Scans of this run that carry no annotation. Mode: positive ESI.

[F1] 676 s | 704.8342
intense (> 33 %) at m/z 117.095 175.136 389.253 409.269 438.290 447.295 467.312 496.332 505.336 525.352 563.377 621.419 679.461 701.816.

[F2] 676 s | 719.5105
intense (> 33 %) at m/z 117.095 175.136 431.282 433.279 438.291 447.293 460.303 467.311 489.323 496.333 505.335 549.362 621.417 679.460.

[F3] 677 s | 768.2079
intense (> 33 %) at m/z 117.095 175.137 438.293 446.288 447.291 475.307 504.326 563.376 679.459 721.161 737.505 764.851 765.189 765.518.

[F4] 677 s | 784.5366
intense (> 33 %) at m/z 784.535.
faint (≤ 8 %) at m/z 117.096 175.137 410.260 438.290 439.278 468.301 497.320 505.339 526.342 584.387 621.420 679.459 737.497.

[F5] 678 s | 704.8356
intense (> 33 %) at m/z 117.095 175.137 380.250 389.254 409.271 438.292 447.295 467.312 496.332 505.337 525.354 563.378 621.420 679.463.

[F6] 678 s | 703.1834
intense (> 33 %) at m/z 117.095 380.249 389.254 409.271 438.292 447.295 467.312 496.335 505.338 525.354 554.375 563.379 621.421 679.463.

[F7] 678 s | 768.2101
intense (> 33 %) at m/z 117.095 175.137 438.292 446.286 447.296 504.331 505.337 563.381 621.420 695.458 737.506 764.853 765.189 765.526.

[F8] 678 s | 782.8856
intense (> 33 %) at m/z 117.096 157.126 175.137 447.296 467.307 468.304 496.331 497.325 505.338 555.363 563.379 679.463 739.485 779.528.

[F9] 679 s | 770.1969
intense (> 33 %) at m/z 770.196.
faint (≤ 8 %) at m/z 99.085 117.095 409.271 417.268 438.292 446.287 447.292 467.312 475.310 504.331 533.353 562.372 679.463.

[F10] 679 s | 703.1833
intense (> 33 %) at m/z 117.095 380.250 389.253 409.270 438.292 447.295 467.312 467.813 496.333 505.335 525.354 563.378 621.421 679.462.

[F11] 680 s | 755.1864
intense (> 33 %) at m/z 755.187.
moderate (8–33 %) at m/z 706.487.
faint (≤ 8 %) at m/z 117.095 424.276 438.291 447.295 453.295 467.311 477.306 482.317 511.338 679.460 706.155 706.823.

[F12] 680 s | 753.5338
intense (> 33 %) at m/z 706.486 750.179 750.515 750.849.
moderate (8–33 %) at m/z 117.096 424.275 438.291 447.296 453.296 505.337 706.152 706.822 737.500 751.187.

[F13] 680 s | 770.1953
intense (> 33 %) at m/z 770.196.
faint (≤ 8 %) at m/z 409.269 417.266 438.291 446.286 447.295 467.310 475.309 504.329 505.335 533.352 562.370 679.464 737.503.

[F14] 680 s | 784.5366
intense (> 33 %) at m/z 784.537.
faint (≤ 8 %) at m/z 99.084 117.096 175.137 439.281 447.292 467.310 468.301 496.332 497.318 526.345 621.420 679.464 737.501.

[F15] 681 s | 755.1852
intense (> 33 %) at m/z 755.186.
faint (≤ 8 %) at m/z 117.095 395.253 409.270 424.274 438.290 447.295 453.297 467.311 505.337 511.338 706.492 706.824 737.504.

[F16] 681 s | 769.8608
intense (> 33 %) at m/z 769.862.
faint (≤ 8 %) at m/z 117.095 175.137 417.270 438.291 446.287 447.297 467.312 475.311 504.329 505.336 533.350 563.377 679.461.

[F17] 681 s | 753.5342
intense (> 33 %) at m/z 117.095 175.137 438.290 453.296 467.311 482.318 511.337 540.360 706.155 706.485 706.821 750.177 750.514 750.848.

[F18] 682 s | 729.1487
intense (> 33 %) at m/z 706.153 706.487 706.821 707.155.
moderate (8–33 %) at m/z 707.489 725.499 725.833 726.168 726.499.
faint (≤ 8 %) at m/z 117.095 175.136 707.826 711.474 727.473.

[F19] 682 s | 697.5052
intense (> 33 %) at m/z 117.096 175.138 380.249 389.254 409.271 438.291 447.296 467.312 496.334 505.338 525.354 563.375 621.418 679.460.

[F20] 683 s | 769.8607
intense (> 33 %) at m/z 769.863.
faint (≤ 8 %) at m/z 117.095 438.290 446.290 447.296 467.313 475.311 496.333 504.329 505.335 562.370 621.419 679.461 737.504.

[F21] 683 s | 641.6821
intense (> 33 %) at m/z 641.682.
faint (≤ 8 %) at m/z 402.265 409.267 431.289 438.290 467.310 489.325 496.336 505.331 525.349 554.372 570.373 638.441 639.407.

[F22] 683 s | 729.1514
intense (> 33 %) at m/z 706.153 706.487 706.821 707.155 725.834.
moderate (8–33 %) at m/z 707.490 725.498 726.170 726.503.
faint (≤ 8 %) at m/z 707.829 711.228 711.476 726.832 727.474.

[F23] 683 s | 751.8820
intense (> 33 %) at m/z 117.095 175.137 409.271 424.277 438.291 447.297 453.296 467.312 482.316 496.333 511.341 679.461 706.487 737.506.

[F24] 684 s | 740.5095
intense (> 33 %) at m/z 740.510.
moderate (8–33 %) at m/z 720.827 721.162.
faint (≤ 8 %) at m/z 117.095 431.284 438.291 447.296 460.303 467.311 489.321 496.333 563.378 721.496 737.500.

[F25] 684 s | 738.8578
intense (> 33 %) at m/z 735.505 735.840 736.172 736.505.
moderate (8–33 %) at m/z 117.095 175.137 438.291 447.293 467.310 496.334 505.336 679.459 720.829 721.163.

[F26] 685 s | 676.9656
intense (> 33 %) at m/z 417.266 496.335 674.451 674.705 674.952 675.206 675.453 676.962.
moderate (8–33 %) at m/z 133.091 175.137 439.278 447.296 504.327 555.362.

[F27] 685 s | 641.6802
intense (> 33 %) at m/z 641.682.
moderate (8–33 %) at m/z 467.313.
faint (≤ 8 %) at m/z 133.090 349.183 380.249 389.243 409.266 447.290 496.327 496.837 525.358 554.368 583.389 639.399.

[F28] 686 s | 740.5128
intense (> 33 %) at m/z 740.511.
faint (≤ 8 %) at m/z 117.095 402.262 409.270 431.283 438.291 447.297 460.304 467.311 518.348 679.460 720.830 721.163 737.504.

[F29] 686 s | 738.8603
intense (> 33 %) at m/z 117.095 175.137 409.270 433.281 447.297 460.307 467.314 489.326 679.463 723.488 735.502 735.837 736.175 736.501.

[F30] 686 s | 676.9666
intense (> 33 %) at m/z 117.095 157.126 175.138 409.272 431.282 438.288 439.283 497.329 674.450 674.702 674.953 675.208 675.452 676.960.

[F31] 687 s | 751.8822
intense (> 33 %) at m/z 117.095 409.270 424.276 438.293 447.297 453.297 467.313 482.318 496.333 505.338 511.340 540.360 679.464 737.503.

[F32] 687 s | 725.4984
intense (> 33 %) at m/z 706.153 706.489 725.500.
moderate (8–33 %) at m/z 409.269 438.292 447.295 467.314 496.332 679.463 706.822 707.156 721.834 722.166 722.488.

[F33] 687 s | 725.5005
intense (> 33 %) at m/z 706.155 706.488 725.501.
moderate (8–33 %) at m/z 389.253 409.272 438.291 447.295 467.311 496.334 679.463 706.823 707.157 721.835 722.172.

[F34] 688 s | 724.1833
intense (> 33 %) at m/z 720.829 721.165 721.499.
moderate (8–33 %) at m/z 380.251 438.291 447.295 467.313 563.378 679.462 706.154 706.490 706.826 721.834 722.169.

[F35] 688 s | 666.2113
intense (> 33 %) at m/z 438.290 663.445 663.695 663.945 664.198 666.211.
moderate (8–33 %) at m/z 175.137 226.955 388.245 409.273 447.294 467.311 533.353 583.399.

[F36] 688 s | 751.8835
intense (> 33 %) at m/z 117.094 157.127 409.270 438.292 447.297 453.296 467.313 482.321 511.338 563.378 725.502 725.835 726.172 737.504.

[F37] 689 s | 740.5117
intense (> 33 %) at m/z 740.513.
faint (≤ 8 %) at m/z 117.096 402.264 409.270 431.285 438.291 447.296 460.304 467.312 489.324 496.335 505.338 518.349 737.506.

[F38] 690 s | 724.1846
intense (> 33 %) at m/z 720.830 721.165 721.498 721.835.
moderate (8–33 %) at m/z 117.095 409.272 438.291 447.295 467.315 505.338 621.421 679.466 706.157 706.489.

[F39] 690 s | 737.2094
intense (> 33 %) at m/z 117.095 409.272 431.284 438.293 447.296 460.305 467.314 489.324 505.336 518.350 621.421 665.446 679.459 723.487.

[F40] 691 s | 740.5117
intense (> 33 %) at m/z 740.512.
faint (≤ 8 %) at m/z 117.095 402.263 409.271 431.284 433.280 438.291 447.296 460.305 467.312 489.325 496.334 679.463 737.505.

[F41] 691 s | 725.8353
intense (> 33 %) at m/z 725.836.
moderate (8–33 %) at m/z 438.291 467.312.
faint (≤ 8 %) at m/z 380.250 389.255 409.270 447.296 496.335 505.337 525.353 621.420 679.463 706.156 706.486.

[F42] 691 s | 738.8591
intense (> 33 %) at m/z 117.095 175.137 402.264 409.270 431.283 433.280 438.293 447.294 460.305 467.313 489.325 505.335 679.462 723.488.

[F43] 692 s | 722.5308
intense (> 33 %) at m/z 117.095 380.250 389.254 409.270 438.291 447.295 467.312 496.334 505.337 525.355 563.378 621.421 679.464 720.831.

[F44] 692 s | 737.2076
intense (> 33 %) at m/z 117.095 402.263 409.272 431.282 438.292 447.295 460.306 467.313 489.325 496.336 518.347 563.378 679.462 723.490.

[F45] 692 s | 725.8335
intense (> 33 %) at m/z 725.834.
moderate (8–33 %) at m/z 409.270 438.290 467.311.
faint (≤ 8 %) at m/z 380.248 389.253 447.295 496.332 505.336 525.354 554.372 563.377 621.419 679.460.

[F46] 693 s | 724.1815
intense (> 33 %) at m/z 175.137 389.253 409.270 438.290 447.294 467.310 496.333 505.337 525.352 563.376 621.418 679.461 720.828 721.160.

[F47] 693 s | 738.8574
intense (> 33 %) at m/z 117.095 175.137 431.283 433.279 438.291 447.294 460.304 467.310 489.323 491.321 505.337 518.343 621.421 723.489.

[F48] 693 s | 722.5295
intense (> 33 %) at m/z 117.095 380.248 389.254 409.269 438.291 447.294 467.312 496.333 505.336 525.352 563.378 621.419 679.462 720.827.

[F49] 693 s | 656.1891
intense (> 33 %) at m/z 656.191.
faint (≤ 8 %) at m/z 117.095 409.269 424.274 447.292 453.293 496.330 511.337 519.335 598.406 652.688 652.940 653.183 653.434.

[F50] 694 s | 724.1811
intense (> 33 %) at m/z 117.095 380.248 389.253 409.269 438.289 447.294 467.311 496.331 505.335 525.352 554.373 563.377 621.418 679.461.

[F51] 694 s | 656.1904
intense (> 33 %) at m/z 656.191.
faint (≤ 8 %) at m/z 117.095 133.091 395.256 447.294 461.293 482.319 496.332 511.338 525.352 652.689 652.942 653.187 653.426.

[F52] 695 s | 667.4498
intense (> 33 %) at m/z 667.449.
moderate (8–33 %) at m/z 226.955 438.294 467.311 496.331 621.417.
faint (≤ 8 %) at m/z 117.094 175.137 380.249 447.291 525.356 554.373 583.397 612.411.

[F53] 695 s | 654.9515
intense (> 33 %) at m/z 117.095 409.269 438.289 447.289 453.297 482.317 489.323 540.360 540.860 651.432 652.437 652.687 652.934 653.195.

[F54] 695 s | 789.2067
intense (> 33 %) at m/z 789.208.
faint (≤ 8 %) at m/z 117.095 175.136 417.265 446.286 475.309 496.336 504.331 505.332 533.349 737.503 740.174 740.508 740.843.

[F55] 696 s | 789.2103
intense (> 33 %) at m/z 789.211.
faint (≤ 8 %) at m/z 99.086 117.095 175.137 409.271 438.289 446.289 447.294 467.312 504.328 533.353 563.378 737.507 740.511.

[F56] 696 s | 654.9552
intense (> 33 %) at m/z 389.250 409.269 431.281 446.292 447.297 482.320 496.330 511.340 554.380 651.432 652.439 652.692 652.941 653.431.

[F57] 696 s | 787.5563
intense (> 33 %) at m/z 117.096 175.137 409.270 417.266 438.294 446.288 447.297 475.311 496.333 504.330 533.352 563.377 740.513 784.536.

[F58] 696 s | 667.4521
intense (> 33 %) at m/z 667.450.
moderate (8–33 %) at m/z 226.955 409.268 438.294 447.293 467.311 496.335 525.354 554.378.
faint (≤ 8 %) at m/z 117.096 460.303 467.818 505.324 621.410.

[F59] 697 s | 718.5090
intense (> 33 %) at m/z 117.095 175.137 186.128 389.256 409.272 438.291 447.296 467.313 496.333 505.336 525.354 563.377 621.421 679.463.

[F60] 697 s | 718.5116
intense (> 33 %) at m/z 117.096 175.137 380.251 389.255 409.272 438.293 447.296 467.313 496.335 505.338 525.355 563.379 621.423 679.463.

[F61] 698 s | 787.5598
intense (> 33 %) at m/z 117.095 175.137 417.267 438.292 447.298 467.313 475.312 496.335 504.331 533.351 562.373 563.374 620.413 737.504.

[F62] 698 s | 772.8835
intense (> 33 %) at m/z 117.096 175.138 438.291 453.298 453.800 467.311 482.317 496.338 725.506 725.839 726.172 769.528 769.867 770.198.

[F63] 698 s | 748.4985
intense (> 33 %) at m/z 725.503 725.837 726.172 726.507.
moderate (8–33 %) at m/z 726.842 744.843 745.180 745.517 745.848.
faint (≤ 8 %) at m/z 175.137 447.293 727.166 744.519 746.186.

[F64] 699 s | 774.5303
intense (> 33 %) at m/z 774.533.
moderate (8–33 %) at m/z 725.832.
faint (≤ 8 %) at m/z 117.095 395.253 424.275 438.292 447.293 453.292 467.311 482.319 511.336 540.359 725.499 726.168.

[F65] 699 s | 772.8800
intense (> 33 %) at m/z 117.095 175.137 424.277 438.292 447.292 453.296 482.316 725.496 725.833 726.168 737.501 767.510 769.524 769.861.

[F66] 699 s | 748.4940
intense (> 33 %) at m/z 725.500 725.834 726.169 726.503.
moderate (8–33 %) at m/z 726.834 744.841 745.181 745.516 745.850.
faint (≤ 8 %) at m/z 725.403 727.171 744.495 746.176 746.521.

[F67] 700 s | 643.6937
intense (> 33 %) at m/z 640.411 640.913 641.424 641.680 641.930.
moderate (8–33 %) at m/z 133.088 389.250 431.282 447.295 467.315 475.305 525.356 584.391 642.183.

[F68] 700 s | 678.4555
intense (> 33 %) at m/z 678.454.
moderate (8–33 %) at m/z 175.138 409.271 467.315 468.301 496.334 525.355 554.373 583.399 607.403 621.416 675.448.
faint (≤ 8 %) at m/z 438.292 467.815.

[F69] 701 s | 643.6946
intense (> 33 %) at m/z 496.330 525.346 640.416 640.910 641.423 641.678 641.940.
moderate (8–33 %) at m/z 133.090 431.285 467.311 482.315 518.348 519.348 554.372.

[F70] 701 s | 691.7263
intense (> 33 %) at m/z 688.958 689.212 689.458 689.716.
moderate (8–33 %) at m/z 117.095 175.135 410.258 438.292 526.347 583.389 612.412 681.441 689.966 691.729.

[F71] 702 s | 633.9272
intense (> 33 %) at m/z 226.955 633.926.
moderate (8–33 %) at m/z 158.968 630.675 630.924 631.179 631.406.
faint (≤ 8 %) at m/z 90.980 395.252 482.318 525.351 540.364 563.375 632.406.

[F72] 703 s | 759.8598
intense (> 33 %) at m/z 759.860.
moderate (8–33 %) at m/z 740.510.
faint (≤ 8 %) at m/z 117.096 389.254 409.270 431.282 438.293 460.307 467.309 496.330 621.423 737.511 740.183 740.848.

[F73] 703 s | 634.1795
intense (> 33 %) at m/z 634.179.
moderate (8–33 %) at m/z 158.969 226.956 631.407.
faint (≤ 8 %) at m/z 90.981 402.260 424.278 438.290 460.300 497.321 525.363 554.379 630.678 632.408.

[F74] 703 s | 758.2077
intense (> 33 %) at m/z 740.177 754.855 755.189 755.523.
moderate (8–33 %) at m/z 117.096 175.137 409.274 447.296 505.336 518.347 679.467 737.505 740.511 755.858.

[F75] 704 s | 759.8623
intense (> 33 %) at m/z 759.862.
faint (≤ 8 %) at m/z 117.096 175.137 409.273 431.286 438.295 447.296 460.306 489.326 496.334 679.466 737.510 740.180 740.513.

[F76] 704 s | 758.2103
intense (> 33 %) at m/z 117.095 447.298 460.305 467.314 505.340 754.855 755.187 755.527.
moderate (8–33 %) at m/z 431.285 438.294 489.326 740.519 755.860 756.512.

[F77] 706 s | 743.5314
intense (> 33 %) at m/z 740.178 740.511 740.845.
moderate (8–33 %) at m/z 438.293 467.313 496.335 725.502 725.836 726.169 741.181 741.516.
faint (≤ 8 %) at m/z 409.272 447.294 737.506.

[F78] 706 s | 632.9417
intense (> 33 %) at m/z 158.969 226.955 631.406.
moderate (8–33 %) at m/z 133.089 409.268 432.277 438.287 447.295 461.296 467.311 496.332 555.372 630.424 630.670.

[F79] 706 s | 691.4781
intense (> 33 %) at m/z 117.096 438.290 496.334 688.954 689.216 689.456 689.716 691.474.
moderate (8–33 %) at m/z 133.090 175.138 554.378 584.386 613.402 679.456.

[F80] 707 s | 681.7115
intense (> 33 %) at m/z 681.712.
moderate (8–33 %) at m/z 678.204 678.458 678.709.
faint (≤ 8 %) at m/z 117.095 388.246 439.280 467.308 475.309 504.335 533.354 606.397 678.957 679.457.

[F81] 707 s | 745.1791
intense (> 33 %) at m/z 745.179.
moderate (8–33 %) at m/z 438.289 467.311 496.333 725.498 725.831 726.167.
faint (≤ 8 %) at m/z 117.095 409.269 447.295 505.333 563.375 679.456 726.499.

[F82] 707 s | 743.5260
intense (> 33 %) at m/z 740.172 740.507 740.842 741.175.
moderate (8–33 %) at m/z 409.269 438.287 447.294 467.310 496.331 725.496 725.830 726.165 737.496 741.508.

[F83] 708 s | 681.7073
intense (> 33 %) at m/z 681.704.
moderate (8–33 %) at m/z 678.205 678.452 679.453.
faint (≤ 8 %) at m/z 117.095 438.291 453.291 461.289 468.297 475.301 504.330 547.356 613.402 678.699.

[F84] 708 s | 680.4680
intense (> 33 %) at m/z 677.218 677.408 677.465 677.954 678.204 678.412 678.455 678.702 678.954.
moderate (8–33 %) at m/z 425.264 438.286 446.281 511.338 677.706.

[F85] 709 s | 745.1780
intense (> 33 %) at m/z 745.178.
moderate (8–33 %) at m/z 438.288 467.309 496.330 725.497 725.832.
faint (≤ 8 %) at m/z 409.267 447.293 525.350 563.374 621.416 679.459 726.165 737.501.

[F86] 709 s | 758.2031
intense (> 33 %) at m/z 117.095 175.136 409.270 431.279 433.279 438.286 447.294 460.302 467.307 489.320 496.329 518.345 621.420 737.502.

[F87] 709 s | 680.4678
intense (> 33 %) at m/z 677.403 677.949 678.205 678.446 678.706.
moderate (8–33 %) at m/z 117.095 175.135 403.252 409.262 467.313 475.304 482.315 504.324 677.703.

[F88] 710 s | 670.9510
intense (> 33 %) at m/z 670.950.
moderate (8–33 %) at m/z 667.450 667.700 667.940 669.427.
faint (≤ 8 %) at m/z 117.095 388.245 417.264 439.277 446.284 475.306 533.346 548.350 562.368.

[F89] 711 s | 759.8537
intense (> 33 %) at m/z 759.853.
faint (≤ 8 %) at m/z 117.094 175.136 409.270 431.282 438.290 447.292 460.301 467.309 489.319 496.330 518.345 723.484 737.500.

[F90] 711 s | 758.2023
intense (> 33 %) at m/z 117.094 157.125 175.136 402.260 431.279 438.287 460.303 467.309 489.323 496.331 518.343 525.351 547.363 737.499.

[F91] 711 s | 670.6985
intense (> 33 %) at m/z 670.699.
moderate (8–33 %) at m/z 667.195 667.445.
faint (≤ 8 %) at m/z 87.049 133.087 410.258 417.264 431.277 439.278 453.292 511.331 540.359 598.396 667.699.

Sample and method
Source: Mus musculus
Mass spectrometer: impact
Study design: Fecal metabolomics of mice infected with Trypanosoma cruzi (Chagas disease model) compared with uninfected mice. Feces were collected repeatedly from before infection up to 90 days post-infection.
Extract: 50% methanol
Treatment: uninfected control
Time: day 7 post-infection
Infection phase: post
Material: feces
Method: LC-MS C18 positive ESI, maXis Impact
Health: healthy
Latitude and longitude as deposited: 32.84 N, 117.26 W
MassIVE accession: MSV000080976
